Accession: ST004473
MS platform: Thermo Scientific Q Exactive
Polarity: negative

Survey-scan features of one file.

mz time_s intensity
141.070 471 3.5e5
215.129 472 4.7e5
106.041 472 7.4e5
175.061 472 2.1e5
141.070 473 3.3e5
116.035 473 1.1e6
74.025 473 3.2e5
140.964 474 3.3e5
74.024 475 3.3e5
140.964 477 2.9e5
106.041 478 3.4e5
243.087 478 2.2e5
273.098 478 2.1e5
203.056 479 8.0e5
187.072 479 2.7e5
229.108 479 2.7e5
322.069 479 2.1e5
159.066 479 1.4e6
201.113 479 1.2e6
165.019 479 1.1e6
201.041 479 6.6e5
217.108 479 6.3e5
231.124 479 4.3e5
127.076 479 3.9e5
215.056 479 3.0e5
157.051 479 2.5e5
171.066 479 2.5e5
227.056 479 2.2e5
157.014 479 2.1e5
337.045 479 7.5e5
173.082 479 5.1e5
231.087 479 5.0e5
99.045 479 4.6e5
229.072 479 3.5e5
360.072 479 3.5e5
187.025 479 3.2e5
146.046 479 3.1e5
217.072 479 3.0e5
216.099 479 2.7e5
199.098 479 2.3e5
243.124 479 2.3e5
257.067 480 3.0e5
213.077 480 2.5e5
245.103 480 2.2e5
259.073 480 2.0e5
201.077 480 3.2e5
213.041 480 2.8e5
111.009 480 2.6e5
259.082 480 2.4e5
187.098 480 9.2e5
259.119 480 2.5e5
155.035 481 2.1e5
136.892 482 1.0e6
199.969 482 2.9e5
116.929 482 4.8e5
95.980 482 2.2e5
132.900 483 2.0e5
135.895 484 4.1e5
172.958 484 3.0e5
73.029 485 8.8e5
235.954 486 2.2e5
164.003 487 2.3e5
94.030 488 7.8e5
179.038 488 1.0e6
76.970 488 2.4e5
164.138 488 3.1e5
141.070 488 2.4e5
267.074 488 2.1e5
182.010 489 1.7e6
144.103 489 3.7e5
138.020 489 1.0e6
86.000 489 9.7e5
140.964 490 2.5e5
74.024 490 2.1e5
141.071 490 2.5e5
176.984 492 2.5e5
74.024 493 2.3e5
141.069 493 2.2e5
106.041 494 5.1e5
164.138 495 6.6e5
164.003 495 6.2e5
74.024 496 2.2e5
112.986 498 9.2e5
164.003 498 6.3e5
106.041 498 4.7e5
219.175 499 2.2e5
164.137 499 8.0e5
164.003 499 6.2e5
141.070 499 2.7e5
179.038 500 1.0e6
140.964 500 2.6e5
125.900 501 2.5e5
537.665 503 2.8e5
140.964 503 2.7e5
202.992 503 2.5e5
164.003 505 8.7e5
163.990 505 3.4e5
164.137 505 9.1e5
141.069 505 2.1e5
164.151 505 4.3e5
